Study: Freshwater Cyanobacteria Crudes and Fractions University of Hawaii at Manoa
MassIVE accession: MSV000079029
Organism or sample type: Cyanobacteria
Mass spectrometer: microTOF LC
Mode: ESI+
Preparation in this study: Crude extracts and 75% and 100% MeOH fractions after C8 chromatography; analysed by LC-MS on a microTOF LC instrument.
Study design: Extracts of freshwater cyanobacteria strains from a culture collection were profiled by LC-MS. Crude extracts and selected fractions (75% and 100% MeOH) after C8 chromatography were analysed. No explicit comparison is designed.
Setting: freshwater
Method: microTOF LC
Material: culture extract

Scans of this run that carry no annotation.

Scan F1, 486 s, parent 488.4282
peak_mz: 486.3513 433.1960 369.2722 351.2518 350.2887 341.7875 341.2866 335.2964 332.2862 185.1394
Abundance: 1.000 0.136 0.262 0.372 0.375 0.365 0.505 0.146 0.482 0.229

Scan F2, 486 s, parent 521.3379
peak_mz: 521.3412 519.3261 518.3584 335.2477 314.2715 313.2714 226.0696 211.0899 210.0822 209.0765
Abundance: 1.000 0.279 0.035 0.033 0.050 0.282 0.052 0.057 0.036 0.072

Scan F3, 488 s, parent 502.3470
peak_mz: 502.3418 499.3250 484.3677 483.3623 314.2746 313.2729 260.0495 246.1478 245.1355 227.1315
Abundance: 1.000 0.046 0.073 0.149 0.084 0.490 0.046 0.049 0.171 0.131

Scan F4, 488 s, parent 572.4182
peak_mz: 572.4155 554.3822 525.3375 524.3286 389.2436 388.2415 313.2758 287.1913 266.1751 230.0390
Abundance: 1.000 0.058 0.130 0.189 0.151 0.612 0.062 0.062 0.064 0.132

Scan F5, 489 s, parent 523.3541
peak_mz: 523.3547 521.3428 520.8427 520.3436 519.3453 314.2770 313.2683 267.1152 211.0964 209.0828
Abundance: 1.000 0.096 0.013 0.011 0.011 0.031 0.103 0.023 0.042 0.019

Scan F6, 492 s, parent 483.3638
peak_mz: 483.3625 481.3464 480.3379 442.3051 441.2944 427.3252 319.2205 246.1017 227.1299 202.1517
Abundance: 1.000 0.075 0.090 0.053 0.102 0.066 0.059 0.062 0.119 0.064

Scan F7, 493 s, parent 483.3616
peak_mz: 483.3622 480.3318 463.2741 453.3802 442.3103 441.3015 239.2385 227.1250 205.0897 170.0837
Abundance: 1.000 0.066 0.045 0.034 0.040 0.039 0.128 0.173 0.039 0.078

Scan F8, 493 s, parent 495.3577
peak_mz: 495.3516 493.3426 478.3919 452.3085 394.1052 352.3252 313.2727 267.1015 239.2402 217.1382
Abundance: 1.000 0.512 0.186 0.088 0.161 0.088 0.144 0.091 0.095 0.109

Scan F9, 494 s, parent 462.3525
peak_mz: 454.8201 445.3633 444.3533 423.3156 421.3113 419.3300 418.3283 337.2377 168.0731 140.0739
Abundance: 0.326 0.318 0.419 0.264 0.349 0.240 1.000 0.295 0.341 0.225

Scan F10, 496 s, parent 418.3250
peak_mz: 418.3238 401.4408 397.3387 394.1431 377.2064 353.1992 334.1864 314.2628 283.0643 225.0235
Abundance: 1.000 0.035 0.041 0.033 0.040 0.031 0.039 0.033 0.031 0.039

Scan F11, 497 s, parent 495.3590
peak_mz: 495.3578 493.3527 492.4256 492.3304 491.8845 477.3979 474.3432 314.2718 313.2681 241.0677
Abundance: 1.000 0.036 0.035 0.038 0.051 0.046 0.035 0.117 0.688 0.038

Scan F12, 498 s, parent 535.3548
peak_mz: 535.3547 533.3478 532.3852 516.3639 474.3432 302.1104 257.1326 253.2833 208.0949 207.1396
Abundance: 1.000 0.211 0.026 0.036 0.028 0.025 0.035 0.032 0.031 0.028

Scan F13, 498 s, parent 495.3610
peak_mz: 493.3578 492.3430 455.3141 368.3329 315.2580 314.2744 313.2740 286.1466 241.1370 239.1712
Abundance: 0.242 0.165 0.112 0.097 0.118 0.310 1.000 0.103 0.133 0.254

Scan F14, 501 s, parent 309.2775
peak_mz: 309.2821 293.2789 291.2737 288.0624 271.1170 263.2711 253.1616 251.0564 235.2149 208.1133
Abundance: 0.292 0.461 0.369 0.400 0.338 1.000 0.338 0.308 0.369 0.277

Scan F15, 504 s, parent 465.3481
peak_mz: 465.3484 463.3332 337.2307
Abundance: 0.746 1.000 0.055

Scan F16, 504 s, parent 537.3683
peak_mz: 537.3671 535.3620 521.4796 502.4052 493.3134 469.3584 372.1475 284.3312 233.1469 225.1156
Abundance: 1.000 0.159 0.028 0.026 0.025 0.045 0.030 0.026 0.024 0.026

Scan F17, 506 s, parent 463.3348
peak_mz: 463.3345 461.3528 352.2119 351.2113 338.2374 337.2317
Abundance: 1.000 0.005 0.009 0.036 0.011 0.037

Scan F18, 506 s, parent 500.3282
peak_mz: 500.3273 497.3660 455.9627 407.0673 390.8470 350.6712 331.2910 279.2804 258.0636 193.0573
Abundance: 1.000 0.027 0.021 0.020 0.024 0.025 0.021 0.021 0.019 0.020

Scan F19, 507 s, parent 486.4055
peak_mz: 484.3279 483.4050 483.2858 444.3452 426.4560 401.8496 342.2282 333.1268 313.2691 308.8956
Abundance: 1.000 0.147 0.234 0.122 0.127 0.142 0.178 0.137 0.137 0.147

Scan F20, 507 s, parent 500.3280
peak_mz: 500.3266 498.3206 497.3390 483.3414 465.9397 405.0475 350.1820 258.0347 212.0398 203.1408
Abundance: 1.000 0.016 0.019 0.023 0.019 0.022 0.025 0.024 0.017 0.017

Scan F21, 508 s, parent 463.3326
peak_mz: 463.3323 461.3486 460.3651 430.3614 420.3436 351.2011 339.2394 338.2391 337.2279 170.0921
Abundance: 1.000 0.046 0.029 0.021 0.024 0.049 0.031 0.043 0.105 0.028

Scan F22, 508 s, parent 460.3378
peak_mz: 460.3336 457.3249 441.3136 424.3129 399.2470 351.2096 337.2393 287.2408 247.2029 241.0182
Abundance: 0.667 1.000 0.438 0.544 0.404 0.579 0.491 0.438 0.404 0.438

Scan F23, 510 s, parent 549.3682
peak_mz: 549.3731 547.3729 546.4113 531.3699 486.3440 314.2628 313.2691 292.2210 245.1127 214.1801
Abundance: 1.000 0.186 0.166 0.098 0.152 0.115 0.091 0.132 0.112 0.108

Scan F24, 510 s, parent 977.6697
peak_mz: 974.6054 973.6436 661.4287 533.3593 502.3451 501.3276 500.3269 498.3097 313.2722 242.0684
Abundance: 0.164 0.117 0.110 0.094 0.209 0.402 1.000 0.110 0.151 0.117

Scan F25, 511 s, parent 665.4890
peak_mz: 665.4897 663.4670 662.4521 661.4496 622.0329 409.2488 354.2351 353.2276 351.2093 313.2698
Abundance: 1.000 0.305 0.114 0.038 0.040 0.114 0.028 0.102 0.032 0.034

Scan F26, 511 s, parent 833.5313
peak_mz: 833.5334 831.5262 587.4511 538.3008 537.3022 465.3477 319.2204 313.2746 279.2272 277.2176
Abundance: 1.000 0.075 0.074 0.054 0.201 0.096 0.038 0.077 0.052 0.037

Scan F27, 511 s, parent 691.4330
peak_mz: 691.4418 689.4671 688.4817 687.4609 591.3864 581.3819 580.3821 579.3774 561.3694 517.3792
Abundance: 0.733 0.128 0.063 0.057 0.063 0.103 0.340 1.000 0.084 0.166

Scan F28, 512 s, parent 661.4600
peak_mz: 661.4630 659.4437 658.4430 604.4623 527.2927 465.3619 353.2292 349.1966 313.2752 308.2462
Abundance: 1.000 0.535 0.043 0.042 0.043 0.041 0.078 0.105 0.088 0.039

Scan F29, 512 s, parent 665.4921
peak_mz: 665.4907 663.4661 662.4581 661.4545 409.2524 353.2267 351.2141 326.2711 308.2533 280.2625
Abundance: 1.000 0.131 0.049 0.022 0.025 0.056 0.016 0.015 0.028 0.025

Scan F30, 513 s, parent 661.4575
peak_mz: 661.4588 659.4418 410.2590 409.2462 405.2334 403.2229 353.2278 351.2159 349.2008 313.2705
Abundance: 1.000 0.429 0.042 0.047 0.071 0.041 0.083 0.059 0.075 0.073

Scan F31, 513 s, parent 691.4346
peak_mz: 689.4768 688.4734 580.3845 579.3794 517.3764 439.3072 397.2117 311.2641 305.2987 267.1157
Abundance: 0.768 0.242 0.275 1.000 0.270 0.166 0.156 0.171 0.156 0.156

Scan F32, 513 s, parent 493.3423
peak_mz: 493.3384 491.3476 490.3599 458.2660 407.3116 371.2995 313.2661 291.0997 275.9349 237.1055
Abundance: 1.000 0.059 0.104 0.068 0.055 0.057 0.093 0.053 0.055 0.062

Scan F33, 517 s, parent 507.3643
peak_mz: 507.3591 505.3642 504.3582 503.3169 495.3543 485.7959 341.2501 295.2801 252.1383 220.0976
Abundance: 1.000 0.102 0.139 0.024 0.017 0.012 0.014 0.016 0.014 0.012

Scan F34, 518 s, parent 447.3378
peak_mz: 447.3378 445.3341 427.0880 350.2940 348.2925 330.2824 309.2991 258.1046 238.9741 145.0589
Abundance: 1.000 0.075 0.026 0.026 0.026 0.026 0.023 0.025 0.033 0.031

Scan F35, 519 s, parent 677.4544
peak_mz: 677.4541 675.4464 673.4345 507.1138 421.2177 395.2805 366.2011 365.1893 363.1546 325.2507
Abundance: 1.000 0.144 0.018 0.017 0.039 0.027 0.037 0.148 0.020 0.017

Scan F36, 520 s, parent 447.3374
peak_mz: 447.3381 445.3252 443.3380 427.3333 410.3018 400.2921 390.8218 387.3138 375.2034 330.2674
Abundance: 1.000 0.171 0.069 0.066 0.056 0.059 0.082 0.056 0.054 0.087

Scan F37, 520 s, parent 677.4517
peak_mz: 677.4517 675.4407 674.4553 422.2049 421.2187 395.2936 365.1952 363.1746 313.2626 308.2594
Abundance: 1.000 0.125 0.028 0.020 0.033 0.026 0.105 0.032 0.020 0.024

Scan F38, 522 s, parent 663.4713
peak_mz: 663.4729 661.4545 660.4488 659.4469 648.5668 418.2160 408.2341 351.2116 349.1895 313.2661
Abundance: 1.000 0.389 0.167 0.095 0.042 0.035 0.046 0.155 0.040 0.043

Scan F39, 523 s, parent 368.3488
peak_mz: 366.3096 351.1177 347.2108 325.3282 324.3266 323.2191 312.2996 275.0779 225.1478 142.1334
Abundance: 0.178 0.171 0.225 0.380 1.000 0.124 0.209 0.132 0.124 0.225

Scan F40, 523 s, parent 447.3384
peak_mz: 447.3360 445.3365 444.4223 432.4533 429.4362 404.2933 391.3513 334.3029 314.2741 308.2910
Abundance: 1.000 0.072 0.052 0.041 0.043 0.031 0.057 0.043 0.041 0.064

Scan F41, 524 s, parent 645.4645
peak_mz: 645.4630 643.4475 642.4186 641.4154 627.4484 599.4108 375.2482 347.2140 319.2188 291.1887
Abundance: 1.000 0.259 0.040 0.035 0.020 0.020 0.023 0.023 0.057 0.067

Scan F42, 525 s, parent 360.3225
peak_mz: 342.2635 303.1639
Abundance: 0.500 1.000

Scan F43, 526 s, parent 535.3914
peak_mz: 535.3904 533.3738 532.8335 532.3758 518.3724 465.3482 395.1689 334.2912 257.1735 193.8286
Abundance: 1.000 0.276 0.026 0.029 0.016 0.026 0.020 0.015 0.016 0.023

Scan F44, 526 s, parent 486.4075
peak_mz: 484.3260 447.3333 444.3156 440.3901 430.3614 427.3389 347.2464 325.2737 293.2571 221.0443
Abundance: 0.324 1.000 0.352 0.338 0.423 0.352 0.408 0.451 0.394 0.310

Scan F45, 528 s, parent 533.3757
peak_mz: 533.3754 531.3683 530.3947 358.3003 353.7265 313.2713 277.1435 257.2451 222.1165 221.1145
Abundance: 1.000 0.053 0.009 0.064 0.010 0.025 0.009 0.011 0.016 0.041

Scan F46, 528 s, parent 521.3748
peak_mz: 521.3741 519.3693 518.3797 517.4349 504.3748 466.5453 393.2451 365.2564 313.2724 265.1465
Abundance: 1.000 0.160 0.031 0.018 0.016 0.016 0.014 0.014 0.023 0.020

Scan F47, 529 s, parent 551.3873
peak_mz: 551.3840 549.3852 548.3757 534.2538 491.8138 319.3074 259.0681 246.1117 221.1486 194.0861
Abundance: 1.000 0.151 0.102 0.078 0.071 0.066 0.073 0.076 0.063 0.059

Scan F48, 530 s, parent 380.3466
peak_mz: 380.3487 377.2188 367.2571 319.1749 313.1563 311.1516 198.0759 195.1621
Abundance: 1.000 0.035 0.058 0.060 0.043 0.063 0.025 0.040

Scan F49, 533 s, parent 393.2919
peak_mz: 393.2890 391.3155 390.3934 389.2230 344.3186 307.1727 281.1798 174.8384 150.0295 149.0269
Abundance: 1.000 0.063 0.056 0.067 0.063 0.095 0.067 0.130 0.168 0.354

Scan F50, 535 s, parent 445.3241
peak_mz: 445.3269 443.3075 441.3302 428.3457 426.3638 408.3544 385.3285 384.3631 245.2325 202.1034
Abundance: 1.000 0.156 0.125 0.251 0.100 0.117 0.212 0.100 0.108 0.125

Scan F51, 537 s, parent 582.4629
peak_mz: 579.4401 566.4589 548.4525 506.4106 503.2453 354.3235 286.2347 282.2765 267.2682 169.1125
Abundance: 0.462 0.481 0.764 0.425 0.349 1.000 0.425 0.377 0.321 0.349

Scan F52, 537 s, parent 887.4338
peak_mz: 887.4357 884.5371 883.5173 585.2773 537.3377 496.2911 465.3560 461.3468 429.1984 313.2778
Abundance: 1.000 0.105 0.077 0.077 0.079 0.099 0.208 0.099 0.088 0.129

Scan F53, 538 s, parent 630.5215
peak_mz: 628.4493 627.4573 612.5111 594.5049 576.4880 314.2575 298.2780 297.2550 296.2573 278.2490
Abundance: 0.669 0.483 0.808 0.517 0.589 0.563 0.324 0.411 1.000 0.470

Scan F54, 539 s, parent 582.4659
peak_mz: 580.4375 579.4286 578.4042 566.4694 548.4678 418.3203 366.2682 316.2208 310.2864 286.2429
Abundance: 1.000 0.953 0.671 0.828 0.656 0.578 0.515 0.625 0.531 0.562

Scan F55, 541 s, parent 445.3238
peak_mz: 445.3232 443.3190 430.3217 398.3207 387.3388 299.0271 290.8279 249.1008 239.2402 208.0581
Abundance: 1.000 0.009 0.012 0.010 0.009 0.009 0.013 0.009 0.008 0.009

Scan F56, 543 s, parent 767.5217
peak_mz: 767.5194 765.5063 587.4553 497.3017
Abundance: 0.372 1.000 0.032 0.143

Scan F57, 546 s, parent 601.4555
peak_mz: 601.4570 599.4185 598.4238 536.4604 517.3570 513.4930 316.2775 286.2342 266.2479 217.1100
Abundance: 1.000 0.109 0.041 0.056 0.036 0.039 0.038 0.049 0.043 0.036

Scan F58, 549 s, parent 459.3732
peak_mz: 457.3296 442.3504 427.3779 416.3409 397.1608 389.3110 374.3889 335.2359 249.1008 179.1208
Abundance: 1.000 0.161 0.155 0.140 0.130 0.130 0.114 0.166 0.124 0.155

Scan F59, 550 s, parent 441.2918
peak_mz: 441.2924 439.4942 439.3072 359.2145 320.8626 317.2645 316.1367 315.1568 299.1594 261.1448
Abundance: 1.000 0.038 0.047 0.038 0.039 0.036 0.035 0.173 0.040 0.054

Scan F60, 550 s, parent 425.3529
peak_mz: 425.3554 409.3468 409.2308 385.1590 379.3669 378.3695 345.2300 331.0358 325.1588 308.2838
Abundance: 1.000 0.030 0.033 0.030 0.032 0.124 0.047 0.027 0.025 0.029

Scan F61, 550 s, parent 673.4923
peak_mz: 673.4955 671.4792 661.8222 626.4338 523.3559 521.3519 375.2430 335.2476 319.2179 234.1114
Abundance: 1.000 0.536 0.035 0.035 0.060 0.038 0.060 0.041 0.105 0.033

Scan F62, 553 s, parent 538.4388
peak_mz: 536.3962 477.3746 313.2765 299.3138 298.3441 282.8605 281.2946 267.2628 250.2591 160.0768
Abundance: 1.000 0.768 0.536 0.482 0.482 0.518 0.607 0.447 0.464 0.554

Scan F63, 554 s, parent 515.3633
peak_mz: 515.3650 513.3981 497.3516 475.3383 429.3652 375.2823 373.3043 292.3081 231.1032 149.0474
Abundance: 1.000 0.229 0.042 0.128 0.037 0.048 0.038 0.039 0.068 0.038

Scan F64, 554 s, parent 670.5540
peak_mz: 480.3691 479.3613 478.3863 477.3853 375.2440 319.2178 314.2739 313.2768 241.1453 239.2369
Abundance: 0.312 0.552 0.244 0.468 0.628 0.484 0.324 1.000 0.288 0.300

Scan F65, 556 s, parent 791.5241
peak_mz: 791.5184 789.8771 789.4866 788.8918 788.5552 715.4523 671.8469 497.2932 424.7726 317.1991
Abundance: 1.000 0.126 0.179 0.115 0.098 0.098 0.062 0.178 0.062 0.098

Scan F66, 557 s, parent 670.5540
peak_mz: 668.4970 667.4549 653.4413 480.3789 479.3649 477.3888 314.2747 313.2784 242.1506 241.1404
Abundance: 0.310 0.372 0.303 0.400 0.710 0.565 0.324 1.000 0.379 0.317

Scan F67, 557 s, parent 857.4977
peak_mz: 857.4996 842.4880 841.5039 632.4879 631.4840 616.4963 615.4904 441.2945 393.2624 377.2570
Abundance: 0.541 0.224 0.436 0.332 1.000 0.255 0.593 0.292 0.187 0.172

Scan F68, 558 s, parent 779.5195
peak_mz: 779.5201 777.5223 618.4720 523.2744 499.3173 498.3073 497.2985 313.2664 305.2026 243.0832
Abundance: 1.000 0.025 0.030 0.041 0.033 0.051 0.193 0.030 0.039 0.027

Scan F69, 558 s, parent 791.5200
peak_mz: 791.5212 789.5037 788.8903 788.5508 535.2783 499.3205 498.3113 497.3048 317.2043 243.0810
Abundance: 1.000 0.055 0.045 0.062 0.064 0.040 0.068 0.233 0.112 0.039

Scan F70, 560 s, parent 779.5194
peak_mz: 779.5201 777.5397 776.5237 623.4632 557.6217 497.3032 437.7853 305.2081 252.1585 243.0810
Abundance: 1.000 0.209 0.055 0.046 0.050 0.086 0.044 0.043 0.051 0.072

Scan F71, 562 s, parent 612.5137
peak_mz: 595.5076 594.5035 577.4949 576.4889 559.4825 558.4818 297.2581 296.2560 280.2613 278.2436
Abundance: 0.387 1.000 0.354 0.673 0.134 0.289 0.136 0.751 0.121 0.217

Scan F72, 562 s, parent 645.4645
peak_mz: 645.4644 643.4578 391.2330 390.2248 389.2236 335.2182 334.2044 333.2003 331.1820 313.2730
Abundance: 1.000 0.009 0.007 0.006 0.037 0.008 0.015 0.135 0.005 0.008

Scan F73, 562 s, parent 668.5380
peak_mz: 665.4821 606.4775 605.4706 368.2505 367.2427 314.2799 313.2721 294.2133 293.2091 275.1996
Abundance: 0.136 0.312 0.676 0.143 0.325 0.132 0.719 0.340 1.000 0.318

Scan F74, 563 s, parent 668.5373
peak_mz: 665.4557 664.4647 607.4785 606.4783 605.4691 367.2403 313.2709 294.2100 293.2110 231.1364
Abundance: 0.206 0.141 0.153 0.254 0.823 0.302 0.883 0.589 1.000 0.137

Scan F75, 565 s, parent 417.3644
peak_mz: 417.3621 415.3742 414.3577 413.0567 374.6850 354.3261 265.1673 256.1931 200.1537
Abundance: 1.000 0.091 0.236 0.115 0.038 0.087 0.096 0.096 0.115

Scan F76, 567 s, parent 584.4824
peak_mz: 567.4733 566.4694 550.4684 549.4658 548.4589 530.4483 286.2323 268.2237 240.2335 222.2171
Abundance: 0.321 0.681 0.179 0.371 1.000 0.336 0.412 0.266 0.313 0.241

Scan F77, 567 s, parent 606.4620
peak_mz: 606.4614 604.4529 603.4361 589.4486 588.4596 563.4272 341.3561 326.2234 280.2242 166.1169
Abundance: 1.000 0.131 0.064 0.033 0.062 0.033 0.029 0.070 0.090 0.037

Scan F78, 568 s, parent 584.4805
peak_mz: 567.4816 566.4720 549.4649 548.4565 531.4498 530.4460 286.2390 263.2339 240.2330 222.2213
Abundance: 0.261 0.572 0.458 1.000 0.283 0.502 0.257 0.254 0.327 0.168

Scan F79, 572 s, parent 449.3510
peak_mz: 449.3488 447.2076 446.3283 428.3616 414.3532 368.0882 337.2310 263.1367 253.0906 156.0937
Abundance: 1.000 0.044 0.055 0.053 0.038 0.034 0.202 0.082 0.032 0.055

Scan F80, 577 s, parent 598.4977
peak_mz: 581.4941 580.4901 563.4779 562.4744 544.4712 282.2466 270.1708 254.2460 236.2382 224.1658
Abundance: 0.539 0.626 0.577 1.000 0.621 0.489 0.527 0.610 0.511 0.846

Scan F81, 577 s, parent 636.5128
peak_mz: 636.5126 634.4693 633.4647 586.9749 582.3201 528.5670 408.3028 341.2972 282.3140 281.0516
Abundance: 1.000 0.181 0.124 0.090 0.097 0.084 0.154 0.104 0.100 0.090

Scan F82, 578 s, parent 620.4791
peak_mz: 620.4786 617.4535 602.4643 558.4740 539.9870 340.2381 332.2199 331.9411 295.2362 294.2404
Abundance: 1.000 0.135 0.098 0.067 0.070 0.096 0.069 0.067 0.064 0.077

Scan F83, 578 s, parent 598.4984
peak_mz: 596.4154 581.4936 580.4882 563.4774 562.4775 545.4576 544.4622 300.2515 264.2305 224.1637
Abundance: 0.357 0.413 0.635 0.552 1.000 0.369 0.587 0.349 0.278 0.250

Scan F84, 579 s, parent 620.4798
peak_mz: 620.4789 617.4475 602.4670 558.4813 558.0207 539.9932 479.4102 340.3557 340.2393 304.1826
Abundance: 1.000 0.139 0.059 0.085 0.071 0.107 0.068 0.056 0.151 0.058

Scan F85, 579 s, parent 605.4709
peak_mz: 605.4636 603.4540 602.4722 349.2278
Abundance: 0.286 1.000 0.167 0.039

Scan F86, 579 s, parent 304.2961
peak_mz: 304.2998 281.0516 213.2482 212.2376 202.9137
Abundance: 1.000 0.126 0.200 0.415 0.081

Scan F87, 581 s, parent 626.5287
peak_mz: 623.0400 564.4604 563.4459 400.2285 371.2184 333.1966 325.2320 316.1908 315.1954 313.2631
Abundance: 0.465 0.606 0.402 0.378 0.299 1.000 0.339 0.323 0.599 0.858

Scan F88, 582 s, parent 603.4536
peak_mz: 603.4521 601.4599 383.4345 349.2280 347.2139 310.3114 308.2462 293.1984 292.1854 291.1915
Abundance: 1.000 0.046 0.011 0.013 0.041 0.014 0.010 0.014 0.038 0.128

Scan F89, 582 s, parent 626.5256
peak_mz: 624.4247 612.4501 564.4650 563.4720 402.2540 357.2720 340.2543 315.1813 310.2864 293.1698
Abundance: 0.380 0.260 0.420 0.360 1.000 0.260 0.233 0.320 0.240 0.220

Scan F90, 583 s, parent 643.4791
peak_mz: 643.4815 641.4731 640.4866 546.4041 401.2362 400.2378 382.2246 335.2204 317.2095 313.2804
Abundance: 1.000 0.090 0.060 0.055 0.082 0.293 0.055 0.193 0.128 0.073

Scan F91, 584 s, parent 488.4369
peak_mz: 488.4366 486.3806 485.3654 484.4066 445.3401 405.3200 385.2090 233.1079 232.2037 223.0771
Abundance: 1.000 0.117 0.091 0.068 0.065 0.071 0.081 0.071 0.084 0.062

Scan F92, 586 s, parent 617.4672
peak_mz: 617.4741 615.4628 614.4701 540.4453 529.4467 379.3512 349.2364 322.2342 289.1670 191.1137
Abundance: 1.000 0.455 0.247 0.097 0.123 0.114 0.104 0.097 0.097 0.094

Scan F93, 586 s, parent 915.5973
peak_mz: 915.5930 913.1888 912.6704 885.0344 659.3492 633.4188 516.3158 515.3073 413.2802 347.0920
Abundance: 1.000 0.028 0.036 0.026 0.029 0.027 0.033 0.147 0.057 0.026

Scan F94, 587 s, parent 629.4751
peak_mz: 629.4812 627.4892 613.5233 546.0912 492.4501 373.2304 335.2068 318.2118 304.2303 274.1483
Abundance: 1.000 0.614 0.186 0.141 0.132 0.209 0.146 0.127 0.127 0.123

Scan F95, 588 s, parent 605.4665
peak_mz: 605.4688 603.4618 558.5102 350.2162 349.2315 347.2357 331.2330 320.2234 249.2215 211.0941
Abundance: 1.000 0.390 0.096 0.081 0.585 0.090 0.087 0.077 0.081 0.081

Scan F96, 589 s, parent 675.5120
peak_mz: 675.5126 673.6121 673.4858 672.5115 580.5217 575.7703 571.3973 424.2998 349.2294 335.2126
Abundance: 1.000 0.074 0.298 0.116 0.053 0.057 0.061 0.061 0.059 0.142

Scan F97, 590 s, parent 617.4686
peak_mz: 617.4677 615.4814 377.2435 360.2422 305.2070 289.2103 257.2450 246.9124 234.1114 168.0862
Abundance: 1.000 0.053 0.020 0.027 0.028 0.020 0.026 0.020 0.024 0.025

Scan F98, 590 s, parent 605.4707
peak_mz: 605.4752 603.4519 602.4814 560.4958 523.1000 349.2305 293.2134 277.1921 249.1511 200.1086
Abundance: 1.000 0.975 0.261 0.090 0.096 0.171 0.078 0.078 0.084 0.084

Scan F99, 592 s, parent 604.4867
peak_mz: 604.4882 602.4857 601.5001 589.4950 543.4513 439.3472 349.2245 303.2194 297.2660 283.2358
Abundance: 1.000 0.150 0.188 0.126 0.126 0.136 0.140 0.136 0.174 0.119

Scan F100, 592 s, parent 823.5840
peak_mz: 823.5801 821.5719 819.6330 539.3078 537.2927 526.3361 525.3370 499.2493 431.4067 357.1877
Abundance: 0.675 1.000 0.059 0.054 0.188 0.109 0.264 0.040 0.044 0.048

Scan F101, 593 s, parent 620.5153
peak_mz: 620.5162 618.4716 617.4752 603.5161 602.5044 545.3616 340.2340 313.2759 305.2108 267.9394
Abundance: 1.000 0.097 0.140 0.018 0.016 0.018 0.016 0.016 0.024 0.015

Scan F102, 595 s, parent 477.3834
peak_mz: 477.3833 475.2400 474.3457 430.3614 417.3040 375.1910 366.2804 365.2610 307.1839 254.2785
Abundance: 1.000 0.046 0.049 0.040 0.034 0.029 0.035 0.035 0.029 0.038

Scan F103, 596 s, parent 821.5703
peak_mz: 821.5635 819.8095 819.5884 819.1951 812.6380 537.2826 526.3403 525.3380 243.0711 223.8107
Abundance: 1.000 0.078 0.057 0.142 0.067 0.059 0.103 0.169 0.084 0.073

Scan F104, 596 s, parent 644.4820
peak_mz: 644.4750 642.4898 641.5095 598.4390 588.6750 402.2497 400.2372 333.2198 265.2088 207.1121
Abundance: 1.000 0.229 0.246 0.246 0.207 0.827 0.268 0.162 0.151 0.162

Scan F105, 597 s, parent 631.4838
peak_mz: 631.4851 629.8923 629.5009 628.6343 544.7811 403.1668 402.2458 375.2429 364.4406 319.2231
Abundance: 1.000 0.010 0.046 0.010 0.008 0.008 0.019 0.014 0.009 0.029

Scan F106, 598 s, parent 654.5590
peak_mz: 591.4920 431.3091 428.2540 413.2984 400.2416 326.2693 313.2691 309.2430 308.2507 251.2337
Abundance: 0.342 0.421 0.351 0.702 1.000 0.456 0.333 0.360 0.631 0.377

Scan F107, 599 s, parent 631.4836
peak_mz: 631.4840 629.4903 628.4932 624.1478 397.3260 375.2414 369.8147 319.2231 317.2191 275.1624
Abundance: 1.000 0.061 0.012 0.012 0.016 0.025 0.013 0.058 0.014 0.018

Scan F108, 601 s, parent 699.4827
peak_mz: 696.9439 670.4713 669.4699 633.4946 632.4953 631.4799 589.9904 554.4501 427.2451 395.2826
Abundance: 0.317 0.622 0.708 0.732 0.482 1.000 0.250 0.268 0.677 0.244

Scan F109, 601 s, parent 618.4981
peak_mz: 618.4990 616.4835 615.4763 592.0670 582.4893 547.4553 539.9939 476.4140 320.2401 267.9460
Abundance: 1.000 0.035 0.032 0.022 0.022 0.021 0.020 0.018 0.016 0.027

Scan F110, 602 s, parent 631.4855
peak_mz: 631.4861 629.5003 375.2472 320.2222 319.2190 313.2681
Abundance: 1.000 0.011 0.015 0.007 0.026 0.009

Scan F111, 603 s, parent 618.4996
peak_mz: 618.4979 616.5029 615.4990 602.4736 584.6606 556.4182 391.2125 320.2089 318.2076 228.9032
Abundance: 1.000 0.021 0.040 0.020 0.025 0.024 0.019 0.025 0.019 0.018

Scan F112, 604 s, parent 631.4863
peak_mz: 631.4853 629.4968 375.2484 321.2369 320.2213 319.2199 313.2727
Abundance: 1.000 0.010 0.010 0.006 0.009 0.078 0.010

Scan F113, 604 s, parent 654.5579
peak_mz: 593.4981 591.4949 400.2538 395.2702 353.2582 332.2199 331.2143 313.2733 307.2174 279.2320
Abundance: 0.217 1.000 0.166 0.234 0.274 0.194 0.286 0.514 0.360 0.303

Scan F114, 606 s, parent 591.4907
peak_mz: 591.4892 589.5944 589.4605 588.4298 587.5221 553.4749 477.3328 457.4203 333.3129 294.2404
Abundance: 0.509 0.213 1.000 0.219 0.195 0.160 0.160 0.172 0.201 0.177

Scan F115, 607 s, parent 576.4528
peak_mz: 576.4526 574.9078 574.4676 573.4355 529.4646 519.4290 515.3870 426.8509 335.2345 334.2266
Abundance: 1.000 0.013 0.032 0.019 0.014 0.021 0.012 0.015 0.024 0.042

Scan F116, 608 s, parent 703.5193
peak_mz: 703.5279 685.5024 634.4998 633.4995 591.4781 572.4633 545.4509 431.3008 425.3114 299.0602
Abundance: 0.285 0.302 0.291 1.000 0.201 0.296 0.257 0.224 0.229 0.246

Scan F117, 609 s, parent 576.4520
peak_mz: 576.4521 574.4730 573.4481 541.0234 450.0067 350.2105 347.2227 334.2386 310.3089 305.1761
Abundance: 1.000 0.029 0.077 0.035 0.032 0.030 0.029 0.037 0.032 0.029

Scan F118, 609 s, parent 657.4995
peak_mz: 657.4995 654.5367 613.4702 603.2562 591.5057 413.2946 388.2929 339.2864 331.2163 294.2513
Abundance: 1.000 0.033 0.050 0.028 0.049 0.029 0.025 0.026 0.079 0.026
